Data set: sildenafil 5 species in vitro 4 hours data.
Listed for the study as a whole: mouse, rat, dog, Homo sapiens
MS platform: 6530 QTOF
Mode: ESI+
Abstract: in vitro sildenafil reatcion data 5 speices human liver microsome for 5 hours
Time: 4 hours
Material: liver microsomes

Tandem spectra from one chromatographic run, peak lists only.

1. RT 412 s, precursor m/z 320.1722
105.063	7
108.040	42
118.087	69
118.137	8
122.974	25
123.054	3
125.053	25
129.067	4
140.951	28
144.990	21
148.953	4
148.978	4
160.964	20
163.935	3
164.836	13
175.895	4
184.899	22
188.920	7
191.875	8
202.912	100
203.016	3
220.924	13
222.061	4
222.870	20
222.907	8
245.897	3
305.684	4
315.856	3

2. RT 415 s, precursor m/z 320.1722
107.081	34
118.090	21
119.038	12
120.885	3
120.944	4
125.057	34
136.886	12
136.923	4
141.877	38
142.035	3
144.027	3
150.052	10
155.088	10
172.857	10
182.973	34
202.906	100
214.858	30
218.942	9
220.911	10
256.825	11
262.879	4
264.876	12

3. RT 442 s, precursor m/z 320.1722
100.050	63
100.116	7
105.065	22
121.954	9
140.956	7
159.893	9
162.085	9
173.081	4
184.905	5
186.912	36
202.910	100
202.988	6
204.257	15
220.916	71
250.290	4
261.107	5
286.790	34
286.865	7

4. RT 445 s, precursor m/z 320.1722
101.122	9
119.032	24
122.908	7
122.939	5
125.058	28
127.914	30
129.955	9
136.929	9
141.885	17
168.914	32
178.872	32
178.901	13
195.079	59
198.934	42
200.918	20
200.942	17
202.020	21
202.908	100
212.867	15
214.851	17
235.130	31
244.889	44
244.914	26
265.885	5
305.847	28
307.056	6

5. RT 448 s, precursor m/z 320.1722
100.043	19
105.956	3
117.009	8
122.108	7
122.128	6
125.055	21
136.929	14
136.984	3
140.950	7
141.926	3
146.939	13
171.032	5
171.063	14
188.989	9
197.864	3
198.931	11
198.970	3
200.916	9
202.909	100
202.971	4
203.911	5
212.851	6
214.847	14
220.917	6
226.193	3
226.936	14
227.012	3
255.740	3

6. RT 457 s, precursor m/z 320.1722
100.046	31
101.051	4
101.070	3
117.975	13
118.001	5
124.136	3
152.905	16
159.896	37
178.951	3
184.894	27
189.920	3
198.878	5
198.916	5
202.908	100
203.067	4
221.013	6
249.100	25
256.829	5
268.196	3
269.106	3
279.775	3

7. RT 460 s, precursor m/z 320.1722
100.047	16
108.046	5
125.052	28
133.867	3
157.865	46
157.923	4
158.921	8
167.814	7
186.912	8
188.818	3
196.780	14
197.018	4
198.932	6
202.909	100
208.088	3
294.253	3
306.706	3

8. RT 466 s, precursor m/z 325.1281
112.887	17
116.980	86
117.107	5
140.043	5
148.907	14
150.051	28
163.972	47
201.917	52
202.906	100
218.940	12
220.883	13
231.249	5
254.967	5
262.878	22

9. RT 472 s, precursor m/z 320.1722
100.048	3
102.974	10
105.068	45
118.926	11
135.084	5
144.027	3
148.960	3
152.910	16
160.909	16
160.942	7
186.924	27
200.867	3
200.917	4
201.919	18
202.906	100
203.122	3
204.018	4
214.835	14
214.860	11
241.726	3
289.880	3

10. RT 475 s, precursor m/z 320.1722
100.045	7
112.116	3
122.946	100
123.016	2
123.083	5
125.063	28
132.938	15
136.051	8
140.949	36
143.030	5
149.990	2
159.909	5
159.973	3
160.915	12
184.883	4
202.912	16
211.920	10
218.936	11
220.917	17
220.967	7
221.024	2
240.828	11
277.014	2
318.047	12

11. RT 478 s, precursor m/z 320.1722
110.070	23
125.060	20
132.879	12
140.086	7
152.898	20
164.960	13
165.926	3
184.918	7
188.901	4
195.932	4
197.981	8
198.006	5
200.940	7
202.906	100
203.063	3
220.086	34
220.266	3
254.884	4

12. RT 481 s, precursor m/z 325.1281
134.982	8
135.038	4
136.931	11
140.940	44
150.917	5
161.905	5
176.877	5
180.892	22
184.907	20
186.914	9
202.910	100
203.945	5
204.926	50
205.029	4
206.899	14
208.251	4
214.860	27
220.870	42
220.913	23
221.221	18
238.869	8

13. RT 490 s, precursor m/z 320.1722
100.045	21
105.069	32
112.969	6
118.082	28
125.056	15
130.911	16
140.923	20
140.961	23
144.080	7
154.976	4
168.904	11
175.113	5
181.914	20
198.931	92
199.106	6
202.911	100
205.026	7
213.165	7
216.108	5
220.918	61
220.998	10
238.726	4
254.126	5
266.932	5
273.065	6
277.071	4

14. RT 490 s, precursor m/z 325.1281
122.959	5
134.894	9
149.095	22
149.159	6
160.912	7
160.932	6
165.875	19
167.080	12
182.923	8
183.025	5
200.917	8
202.909	100
203.064	10
220.927	5
270.791	17

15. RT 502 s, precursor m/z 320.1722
100.048	11
106.948	4
107.019	3
125.060	53
125.132	3
134.092	4
134.903	3
140.962	12
148.948	8
148.981	4
163.878	4
165.809	5
182.910	37
183.079	4
185.069	3
202.912	100
211.002	3
213.046	4
214.878	28
218.887	20
218.922	7
220.912	26
241.071	14
248.880	4
253.725	4
256.828	30
256.952	3
272.696	5

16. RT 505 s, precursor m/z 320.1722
100.044	63
115.053	5
125.056	23
127.146	11
132.052	4
140.969	27
143.183	6
153.057	11
169.110	19
170.866	26
171.067	22
177.062	37
177.100	9
184.898	8
200.933	9
202.911	100
205.194	14
220.921	37
221.006	7
231.058	5
234.843	13
237.154	5
261.314	4

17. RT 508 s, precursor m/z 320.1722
100.046	21
100.103	3
103.065	3
114.851	3
121.919	3
125.060	15
134.140	3
138.968	3
140.925	10
166.862	7
181.071	6
182.030	4
184.894	31
196.967	3
202.911	100
202.990	5
223.062	3
226.838	3
244.864	35
294.738	3
299.188	3
299.778	3
309.318	4
314.758	3

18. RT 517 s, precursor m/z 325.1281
118.967	30
119.009	10
122.940	21
130.968	5
202.903	100
204.061	10
204.928	15
220.918	57
222.122	5
226.115	16
232.870	9
274.987	17
287.089	4

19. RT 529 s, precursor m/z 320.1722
100.045	76
101.055	36
105.952	61
118.082	41
125.063	14
130.868	6
135.911	5
141.065	19
160.907	20
160.944	19
164.060	7
177.871	5
180.865	27
184.898	34
185.163	9
195.926	10
197.859	61
197.908	8
199.821	5
200.934	11
202.910	100
203.222	7
251.133	5
279.801	10

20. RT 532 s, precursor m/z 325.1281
140.960	5
147.029	4
165.909	24
166.008	4
167.006	31
175.053	3
184.899	14
202.912	80
203.084	3
220.913	100
246.263	6
246.899	8
263.188	13
267.774	6
267.870	20
291.845	4

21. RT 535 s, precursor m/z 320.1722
100.047	17
100.134	2
101.046	6
108.040	21
122.942	15
125.052	16
131.925	32
132.056	4
152.902	9
156.939	13
158.906	11
158.980	3
166.817	2
180.857	4
182.905	10
184.909	5
189.210	3
197.853	2
198.946	6
202.903	7
202.942	4
231.861	11
239.770	3
264.068	2
275.032	100
275.232	12

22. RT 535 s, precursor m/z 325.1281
105.037	13
121.959	27
123.080	32
160.893	69
184.934	28
200.909	5
200.938	5
202.910	100
203.086	6
203.806	7
204.917	15
206.884	14
217.088	5
217.867	8
220.869	13
228.910	24
235.948	6
321.158	5

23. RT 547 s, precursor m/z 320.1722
100.048	82
101.074	6
101.132	9
103.001	5
105.075	17
114.903	14
114.932	8
115.056	36
119.089	38
128.945	18
137.063	21
140.951	54
148.080	11
184.899	13
201.916	30
202.908	100
210.064	6
214.091	6
220.929	8
250.789	6
299.968	15
308.705	8
312.784	11

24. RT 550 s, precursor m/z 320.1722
105.997	7
112.114	20
114.140	4
125.055	3
133.879	3
140.080	11
148.952	8
165.872	14
174.977	21
180.965	9
184.899	12
198.934	13
198.970	7
199.158	4
201.110	3
202.910	100
220.915	21
221.092	3
230.180	3
257.761	3
297.177	3
309.803	3
311.054	3

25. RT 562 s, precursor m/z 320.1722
100.041	41
100.139	8
101.045	38
101.076	8
102.056	6
113.123	11
116.921	41
117.007	4
118.888	4
125.054	57
140.830	5
142.937	5
156.927	12
158.917	4
162.903	11
177.015	16
200.852	8
202.905	100
202.977	7
203.006	6
219.897	11
220.922	29
221.108	5
232.865	16
239.841	5
252.808	5
262.026	4
268.881	4

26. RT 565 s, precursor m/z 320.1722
100.049	100
100.093	3
110.970	5
113.900	23
114.948	25
129.052	11
152.907	31
158.932	16
172.107	13
172.928	5
177.916	11
184.896	23
198.950	10
202.905	91
203.065	4
214.854	20
214.878	14
215.858	9
218.115	3
220.926	14
244.881	18
248.942	3
263.196	3
270.940	4
272.167	3
285.989	3

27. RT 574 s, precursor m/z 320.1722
100.019	5
100.044	100
102.062	12
102.947	5
106.947	33
115.957	5
129.868	9
144.963	5
152.902	24
158.052	6
171.067	46
184.893	14
186.910	54
202.913	53
204.908	19
212.945	5
215.988	5
228.178	5
249.109	9
304.254	6

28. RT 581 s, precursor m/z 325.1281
134.955	12
139.113	40
140.103	17
152.902	8
176.883	21
176.907	14
184.901	52
186.922	9
186.947	9
194.889	17
202.906	100
214.857	54
234.841	4
264.878	12
294.038	6

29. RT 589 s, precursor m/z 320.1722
100.048	72
101.116	4
101.995	5
105.856	3
115.053	4
125.063	10
125.089	6
136.952	4
160.959	9
177.989	4
179.972	4
198.928	8
202.904	100
202.982	3
217.843	3
220.887	17
223.214	3
234.245	4
290.680	3

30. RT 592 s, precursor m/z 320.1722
100.049	100
111.081	20
120.869	5
135.841	6
140.850	7
146.892	6
174.077	5
184.896	26
195.002	59
200.153	8
202.913	33
204.985	11
215.980	5
220.915	30
243.061	5
291.788	16
291.884	6
301.137	6
316.670	6

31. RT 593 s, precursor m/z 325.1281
146.932	11
178.876	2
182.183	3
184.892	15
187.977	3
190.918	3
202.911	100
206.989	3
214.869	5
216.039	2
219.908	3
220.916	7
220.975	3
222.864	13
236.907	2
244.823	3
246.887	11
251.823	2
252.101	7
252.200	2
287.206	2

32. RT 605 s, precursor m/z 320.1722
100.050	100
100.100	6
101.045	10
103.951	25
116.946	11
119.873	3
121.085	19
123.071	5
125.058	37
129.083	4
136.041	3
138.871	19
158.920	13
165.036	4
185.800	6
202.909	23
220.911	10
228.965	4
258.827	5
261.176	4
276.898	10
310.315	5
316.966	4

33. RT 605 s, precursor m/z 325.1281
110.133	4
124.851	4
125.901	20
126.848	4
152.900	20
161.061	16
161.132	4
167.050	4
184.905	13
192.891	8
192.928	8
202.810	6
202.909	100
203.016	4
220.924	38
242.776	4
296.693	4

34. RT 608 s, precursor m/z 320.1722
100.045	100
102.988	5
103.868	3
122.943	25
124.061	7
124.122	4
125.056	16
159.916	12
163.958	12
173.172	3
184.899	20
184.951	8
188.913	21
198.933	14
200.923	13
202.909	29
202.969	4
214.858	29
220.917	13
238.781	4
290.789	4
305.059	10

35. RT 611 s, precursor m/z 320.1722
100.043	100
101.027	6
101.064	22
102.966	8
112.086	8
125.061	37
126.841	7
126.880	8
144.914	62
144.997	13
148.962	11
157.077	14
172.946	29
182.092	49
184.897	34
202.909	53
214.847	17
215.931	6
220.916	68
237.971	7
256.844	16
285.317	6
290.291	6

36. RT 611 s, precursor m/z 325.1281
109.947	27
112.992	21
113.121	6
120.948	5
121.099	11
130.863	4
134.910	24
136.934	31
138.962	4
155.088	26
159.122	6
188.056	6
200.908	37
201.976	23
202.028	6
202.913	100
206.882	7
220.875	28
220.912	9
222.919	19
227.880	20
240.933	4
264.827	6

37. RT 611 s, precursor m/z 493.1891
122.034	13
133.061	16
162.057	8
226.097	6
253.061	20
254.094	6
255.060	9
265.066	27
277.124	8
281.107	20
282.117	34
283.097	32
285.123	10
299.119	41
309.133	32
310.140	100
310.691	8
311.144	16
312.139	25
318.828	11
325.073	18
329.078	11
330.406	9
331.076	11
336.810	9
339.085	17
344.854	9
382.819	10

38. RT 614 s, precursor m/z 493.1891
105.039	33
120.093	10
160.053	29
164.080	7
209.087	15
226.081	8
235.855	29
238.083	21
242.092	9
264.199	8
266.075	45
266.141	14
269.014	30
269.069	13
281.103	38
282.118	14
286.790	19
292.122	20
309.137	91
310.141	100
327.147	9
329.063	42
340.110	9
358.098	22
373.097	15
375.113	13
376.112	9
448.904	50

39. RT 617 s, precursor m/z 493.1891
129.098	83
134.066	7
142.951	7
189.912	32
215.084	20
218.054	14
238.054	31
248.248	17
253.107	71
254.081	16
261.078	34
278.070	14
281.098	32
281.333	13
282.047	5
282.114	100
309.129	48
310.147	48
311.131	7
321.827	15
321.898	6
323.132	33
328.057	26
329.051	29
361.824	5
366.755	37
376.120	7
474.870	10

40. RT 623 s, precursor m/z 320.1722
100.048	100
109.013	21
109.035	11
114.946	29
129.069	34
136.170	4
142.124	6
159.903	18
169.104	11
172.185	4
173.056	12
179.152	3
198.931	41
200.859	3
200.924	5
202.906	37
212.269	3
220.922	16
222.788	4
227.047	7
252.076	12
287.798	3
309.882	4

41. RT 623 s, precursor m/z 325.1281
119.871	100
120.049	6
128.867	4
130.909	4
144.916	35
152.968	16
169.003	11
176.889	5
180.866	32
182.895	16
184.050	4
184.902	17
202.905	43
203.087	7
203.186	16
204.911	32
205.946	8
217.957	34
218.147	4
220.910	33
220.970	4
228.836	6
280.082	5
305.134	4
310.135	4

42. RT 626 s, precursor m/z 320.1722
100.046	100
100.880	9
100.914	5
102.095	7
103.933	5
108.983	3
113.066	3
117.076	6
118.966	5
136.135	3
184.899	24
200.936	8
202.835	4
202.906	92
202.970	17
204.068	6
221.210	3
274.846	3
276.148	3
278.741	4
314.921	4

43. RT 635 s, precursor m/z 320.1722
100.048	100
102.908	6
126.067	10
132.822	4
133.101	12
135.104	31
135.916	5
136.061	4
153.905	63
153.957	7
156.901	6
165.203	4
171.065	26
172.879	16
178.081	16
181.208	9
184.898	21
188.920	11
190.837	4
198.037	6
202.906	85
204.125	24
220.917	25
240.860	8
281.318	4
303.057	5
308.181	4

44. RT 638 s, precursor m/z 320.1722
100.047	83
107.929	22
107.969	10
111.950	4
118.008	4
125.059	100
125.137	10
147.904	22
147.947	8
152.033	30
162.897	14
184.896	10
184.928	15
189.102	19
195.095	12
202.908	90
210.907	5
220.921	27
240.817	8
272.961	6
274.192	5
289.797	4
291.871	4
294.685	4
305.294	4
313.956	7

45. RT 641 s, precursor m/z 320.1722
100.047	100
100.121	8
109.989	5
125.059	31
128.939	32
132.898	5
138.996	4
141.953	4
144.937	6
149.893	26
155.129	4
186.906	19
192.932	4
202.908	47
202.980	8
220.911	12
226.764	6
250.829	7
261.850	6
264.273	5
279.038	4
285.288	5
285.720	6

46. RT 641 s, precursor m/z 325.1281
105.069	9
106.003	6
109.058	22
109.088	11
109.124	11
121.011	6
136.932	22
150.917	26
150.953	8
164.946	9
171.072	47
172.857	5
184.137	4
184.884	14
202.909	100
214.858	15
214.892	19
220.922	29
221.923	18
235.846	4
241.852	25
241.893	8
243.795	4
262.880	18
279.277	5
310.195	10

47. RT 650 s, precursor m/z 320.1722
100.044	100
102.121	6
105.075	31
110.007	5
110.977	11
125.025	10
142.940	5
157.104	6
158.044	4
159.895	15
170.096	5
184.896	45
195.045	4
196.023	8
196.228	6
198.938	45
199.953	7
202.909	75
203.069	6
204.049	19
205.832	12
220.911	23
229.882	9
245.872	5
262.117	4
265.060	7
274.097	5
306.063	4

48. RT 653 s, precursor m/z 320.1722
100.047	100
101.048	24
107.025	3
117.125	3
122.941	8
122.996	3
125.050	12
125.887	4
130.112	3
133.971	8
139.016	3
140.966	40
159.897	5
173.059	18
184.933	21
186.926	11
188.922	3
189.113	3
197.850	3
202.902	12
220.914	8
223.190	3
224.878	5
305.794	3
312.012	3
314.677	4

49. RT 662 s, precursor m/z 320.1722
100.048	100
100.088	7
105.964	5
111.122	14
112.108	23
113.010	22
113.060	42
125.069	10
137.816	6
141.907	28
143.086	38
149.002	19
152.986	11
153.043	10
154.143	6
156.079	6
182.908	19
184.908	7
202.910	29
216.893	14
220.911	17
226.288	7
300.780	5
307.085	5

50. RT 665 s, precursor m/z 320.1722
100.048	100
100.134	4
108.059	44
118.082	9
122.945	13
125.052	8
134.895	25
140.956	28
147.065	17
161.969	6
162.211	5
168.957	4
184.893	7
200.921	39
202.909	29
215.198	5
220.922	40
221.014	4
249.863	4
271.723	5
272.745	18
298.936	5
311.163	5
316.945	4
318.058	5

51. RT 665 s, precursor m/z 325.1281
107.963	40
109.033	13
110.067	5
121.066	30
124.985	6
152.897	99
160.915	6
184.898	69
190.964	5
202.906	68
204.903	100
204.972	6
216.891	11
220.877	36
220.923	15
238.062	14
246.888	37
280.904	14
280.982	6
